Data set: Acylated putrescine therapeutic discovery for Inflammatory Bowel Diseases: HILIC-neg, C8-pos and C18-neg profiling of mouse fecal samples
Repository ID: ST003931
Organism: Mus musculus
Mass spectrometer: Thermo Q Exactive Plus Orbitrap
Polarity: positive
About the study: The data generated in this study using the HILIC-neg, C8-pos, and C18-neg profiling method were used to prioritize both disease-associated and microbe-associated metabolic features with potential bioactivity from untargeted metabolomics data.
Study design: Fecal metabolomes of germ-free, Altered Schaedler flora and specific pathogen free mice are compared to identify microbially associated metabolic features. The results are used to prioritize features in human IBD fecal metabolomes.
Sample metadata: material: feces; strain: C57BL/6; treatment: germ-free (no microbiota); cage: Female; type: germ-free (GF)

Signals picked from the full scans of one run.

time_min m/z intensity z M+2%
7.32 433.344 2.9e6 - -
7.34 411.362 1.2e7 1 4
7.40 604.457 2.3e6 3 -
7.45 399.362 3.0e7 1 5
7.46 421.344 4.4e6 1 5
7.48 531.408 3.3e6 1 -
7.51 638.813 2.0e6 1 -
7.51 551.425 2.5e6 1 9
7.52 564.431 1.9e6 1 5
7.53 411.362 2.4e7 1 5
7.53 433.344 3.1e6 1 -
7.53 623.804 3.0e6 3 -
7.55 599.446 2.1e6 1 12
7.56 569.435 2.2e6 1 8
7.60 631.491 2.1e6 1 9
7.64 672.836 2.1e6 - -
7.68 740.521 2.5e6 1 11
7.68 756.559 5.9e6 1 12
7.68 734.577 5.4e6 1 11
7.69 643.150 3.2e6 3 -
7.70 368.389 2.2e6 1 -
7.71 568.566 3.5e6 1 9
7.71 416.365 3.2e6 1 -
7.72 706.858 2.1e6 - -
7.73 413.378 8.2e7 1 5
7.73 435.360 1.1e7 1 5
7.73 825.748 2.8e6 1 21
7.74 444.420 1.9e6 1 -
7.75 691.848 2.0e6 3 -
7.83 662.498 3.2e6 3 -
7.84 465.391 2.7e6 1 4
7.84 663.166 2.2e6 - -
7.88 716.522 3.5e6 1 11
7.89 726.205 2.0e6 1 -
7.92 397.383 2.1e7 1 5
7.92 430.380 1.5e7 - -
7.92 431.387 8.2e6 1 -
7.93 429.373 7.8e6 - -
7.93 716.567 5.5e6 1 -
7.93 576.499 4.2e6 1 -
7.93 580.530 2.9e6 1 9
7.93 738.548 2.4e6 1 -
7.93 696.520 2.1e6 - -
7.96 696.855 2.4e6 3 -
7.97 681.845 3.3e6 3 -
7.99 682.514 2.3e6 - -
8.02 236.071 9.2e6 - -
8.02 685.624 4.4e6 1 12
8.02 780.553 3.1e6 1 13
8.02 730.542 2.2e6 1 -
8.12 958.646 2.2e6 1 19
8.12 963.601 2.5e6 1 18
8.12 701.192 2.9e6 3 -
8.12 718.582 2.1e6 1 12
8.12 740.564 1.9e6 1 11
8.16 415.393 2.0e6 1 6
8.16 596.597 7.9e6 1 10
8.17 852.559 2.7e6 1 14
8.17 575.503 2.3e6 - -
8.19 706.538 2.1e6 1 11
8.20 756.553 2.3e6 1 13
8.23 720.540 2.3e6 1 -
8.24 703.575 1.1e7 1 10
8.24 720.874 3.3e6 1 -
8.25 721.208 1.9e6 - -
8.27 635.465 1.9e6 1 -
8.27 550.629 5.5e6 1 9
8.33 783.572 1.7e7 - -
8.33 804.551 2.7e6 1 -
8.34 782.569 3.4e7 - -
8.34 784.576 4.9e6 1 5
8.34 740.221 2.5e6 - -
8.37 732.554 3.3e6 1 12
8.37 739.887 2.0e6 - -
8.38 560.501 4.6e6 1 -
8.38 538.519 3.3e6 1 7
8.38 740.546 1.6e7 1 13
8.41 562.520 2.3e6 1 -
8.42 611.464 3.9e6 1 10
8.43 705.590 3.8e6 1 11
8.43 606.509 3.0e6 1 12
8.45 490.425 2.9e8 1 6
8.45 473.399 7.5e7 1 6
8.45 504.441 3.2e7 1 6
8.45 495.380 1.4e7 1 6
8.45 531.452 8.9e6 1 7
8.45 962.817 6.0e6 1 31
8.45 511.354 3.3e6 1 7
8.46 806.569 3.5e6 - -
8.51 758.569 7.4e7 1 12
8.51 780.550 6.7e6 1 -
8.53 562.517 2.0e6 1 -
8.53 540.535 2.5e6 1 -
8.54 782.569 2.0e7 1 -
8.56 632.525 4.0e7 1 11
8.56 582.509 1.4e7 1 9
8.56 646.540 5.0e6 1 10
8.56 538.519 2.2e6 1 -
8.57 587.464 1.1e7 1 9
8.57 653.454 3.0e6 1 17
8.57 637.480 3.3e7 1 10
8.59 624.629 5.0e6 1 11
8.65 784.585 3.6e7 1 13
8.65 806.566 3.1e6 1 -
8.68 734.569 1.8e7 1 11
8.68 808.584 2.4e6 1 -
8.74 613.480 3.5e7 1 9
8.74 622.540 5.1e6 1 -
8.74 608.525 3.9e7 1 9
8.75 558.509 3.5e6 1 7
8.75 629.454 3.0e6 1 -
8.75 563.464 2.7e6 1 7
8.78 687.495 3.6e6 1 13
8.78 682.540 2.8e6 1 12
8.82 782.566 3.3e6 1 -
8.82 663.495 7.8e6 1 13
8.83 760.584 5.3e7 1 12
8.83 766.573 5.0e6 1 -
8.83 724.526 2.8e6 1 -
8.85 640.498 3.1e7 - -
8.85 658.540 1.9e7 1 11
8.85 656.473 2.3e6 1 10
8.85 599.502 4.6e6 1 -
8.86 634.540 4.2e8 1 10
8.86 617.514 1.2e7 1 -
8.86 768.577 1.0e7 1 14
8.86 337.273 9.0e6 1 3
8.86 675.567 3.3e6 1 13
8.87 648.555 2.0e7 1 11
8.88 639.495 7.4e7 - -
8.88 641.501 7.2e6 1 -
8.88 655.469 4.5e6 - -
8.89 585.528 7.4e6 1 -
8.90 584.525 1.9e7 - -
8.91 579.441 3.5e6 1 10
8.91 589.480 7.0e6 1 9
8.91 774.317 3.4e6 1 5
8.91 598.541 2.2e6 1 9
8.94 397.383 2.4e6 1 6
8.95 622.540 2.0e6 1 -
8.96 627.496 1.9e6 1 10
8.98 808.582 3.9e6 1 -
8.98 744.554 2.5e6 1 12
8.98 786.601 4.6e7 1 13
8.98 236.071 4.7e6 1 -
9.00 810.600 1.6e7 1 -
9.01 768.553 3.1e6 - -
9.04 610.540 3.8e8 1 9
9.04 615.495 7.8e7 1 9
9.04 624.555 2.1e7 1 12
9.04 313.273 1.4e7 1 3
9.04 575.502 1.4e7 1 10
9.04 337.273 1.1e7 1 3
9.04 593.514 5.3e6 1 -
9.04 631.469 4.8e6 1 -
9.08 684.555 3.8e6 1 -
9.08 689.510 2.4e6 1 15
9.11 236.071 3.3e6 1 4
9.11 615.440 2.0e6 1 10
9.11 593.456 7.3e6 1 10
9.11 744.589 1.9e6 1 -
9.12 665.510 4.6e6 - -
9.12 840.652 2.1e6 1 15
9.13 548.503 1.3e7 1 8
9.13 812.615 3.8e6 1 14
9.13 702.542 2.9e6 1 11
9.13 666.513 2.2e6 - -
9.14 762.599 3.1e6 1 13
9.15 641.510 6.0e7 - -
9.15 660.555 1.4e7 1 10
9.15 818.670 6.2e6 1 13
9.15 650.570 1.9e7 1 11
9.16 636.556 5.0e8 1 10
9.16 642.514 2.7e7 1 -
9.16 339.288 1.1e7 1 4
9.16 619.529 9.8e6 1 11
9.16 658.487 1.9e6 1 -
9.17 680.479 3.8e7 1 12
9.17 601.517 1.2e7 1 10
9.17 337.273 9.7e6 1 -
9.17 665.459 8.4e6 1 2
9.18 663.453 7.6e7 1 -
9.19 694.494 8.2e6 1 10
9.19 551.502 5.9e6 1 8
9.19 721.506 4.3e6 1 14
9.19 657.484 4.2e6 - -
9.19 686.571 2.5e6 1 11
9.20 586.540 3.0e7 1 8
9.20 313.273 5.1e6 1 -
9.20 844.686 4.7e6 1 -
9.21 600.555 2.4e6 1 9
9.23 591.495 6.7e6 1 8
9.25 624.556 3.3e6 1 -
9.26 629.511 2.5e6 1 9
9.27 788.616 8.6e6 1 13
9.29 667.526 3.4e6 1 11
9.32 662.571 5.1e6 1 9
9.33 617.511 4.2e7 1 9
9.33 626.571 1.5e7 1 11
9.33 633.485 3.2e6 1 12
